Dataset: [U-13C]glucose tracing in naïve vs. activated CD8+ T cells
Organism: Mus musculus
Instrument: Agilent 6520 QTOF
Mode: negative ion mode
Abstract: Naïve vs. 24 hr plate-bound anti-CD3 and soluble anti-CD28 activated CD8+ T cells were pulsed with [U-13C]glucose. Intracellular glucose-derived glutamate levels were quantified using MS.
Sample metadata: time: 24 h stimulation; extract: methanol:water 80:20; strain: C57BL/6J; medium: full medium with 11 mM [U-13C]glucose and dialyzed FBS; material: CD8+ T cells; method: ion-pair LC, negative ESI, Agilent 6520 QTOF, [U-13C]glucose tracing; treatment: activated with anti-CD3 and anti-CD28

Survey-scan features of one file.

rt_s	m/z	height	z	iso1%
104	499.022	1.5e3	-	-
104	395.016	1.5e3	-	-
104	479.023	1.3e3	-	-
104	531.025	1.3e3	-	-
104	507.024	1.2e3	-	-
104	517.026	1.2e3	-	-
104	151.026	4.2e3	-	-
104	293.007	3.6e3	-	-
104	473.014	2.2e3	-	-
104	389.008	1.9e3	-	-
104	447.026	1.8e3	-	-
104	431.017	1.7e3	-	-
104	385.020	1.7e3	-	-
104	275.001	1.6e3	-	-
104	188.952	1.6e3	-	-
104	427.023	1.6e3	-	-
104	101.001	1.5e3	-	-
104	497.028	1.5e3	-	-
104	171.065	1.3e3	-	-
104	523.021	1.3e3	-	-
104	535.028	1.3e3	-	-
104	565.031	1.2e3	-	-
104	549.029	1.2e3	-	-
104	241.010	4.3e3	-	-
104	103.022	3.9e3	-	-
104	159.008	3.1e3	-	-
104	163.001	2.5e3	-	-
104	403.014	2.0e3	1	16
104	285.008	1.7e3	-	-
104	349.019	1.6e3	-	-
104	315.008	1.3e3	-	-
104	481.018	1.3e3	-	-
104	531.017	1.2e3	-	-
104	270.040	4.5e3	-	-
104	216.991	3.4e3	-	-
104	383.017	2.1e3	-	-
104	175.001	2.0e3	-	-
104	369.018	1.9e3	-	-
104	194.999	1.9e3	-	-
104	465.028	1.5e3	-	-
104	630.989	1.4e3	-	-
104	228.998	1.3e3	-	-
104	279.004	1.2e3	-	-
104	503.025	1.2e3	-	-
105	241.012	4.3e3	1	14
105	245.002	3.1e3	-	-
105	197.040	2.9e3	-	-
105	207.006	2.6e3	-	-
105	289.010	2.4e3	-	-
105	251.011	2.0e3	-	-
105	267.014	1.9e3	-	-
105	335.013	1.8e3	-	-
105	505.022	1.8e3	-	-
105	415.020	1.8e3	1	27
105	451.021	1.7e3	-	-
105	281.006	1.6e3	-	-
105	239.008	1.4e3	-	-
105	154.995	1.3e3	-	-
105	551.032	1.2e3	-	-
105	569.033	1.2e3	-	-
105	347.014	1.2e3	-	-
105	307.005	2.6e3	-	-
105	337.018	2.5e3	-	-
105	287.010	2.3e3	-	-
105	249.002	1.9e3	-	-
105	187.000	1.8e3	-	-
105	142.994	1.8e3	-	-
105	231.003	1.6e3	-	-
105	445.020	1.4e3	-	-
105	205.006	1.4e3	-	-
105	167.071	1.2e3	-	-
105	273.017	4.0e3	-	-
105	355.017	3.7e3	1	15
105	423.014	2.6e3	-	-
105	319.011	2.6e3	-	-
105	301.012	2.4e3	-	-
105	223.014	2.4e3	-	-
105	237.002	2.0e3	-	-
105	441.011	1.9e3	-	-
105	283.015	1.8e3	-	-
105	331.008	1.7e3	-	-
105	235.007	1.4e3	-	-
105	193.050	4.4e3	1	14
105	305.021	2.9e3	-	-
105	119.036	2.4e3	-	-
105	303.011	1.9e3	-	-
105	317.012	1.8e3	-	-
105	547.025	1.2e3	-	-
106	226.995	4.7e3	-	-
106	355.015	3.3e3	1	17
106	255.018	2.5e3	-	-
106	401.020	2.0e3	-	-
106	333.016	1.9e3	-	-
106	385.016	1.8e3	-	-
106	367.018	1.7e3	-	-
106	377.012	1.7e3	-	-
106	293.003	1.7e3	-	-
106	189.001	1.6e3	-	-
106	313.010	1.6e3	-	-
106	379.016	1.4e3	-	-
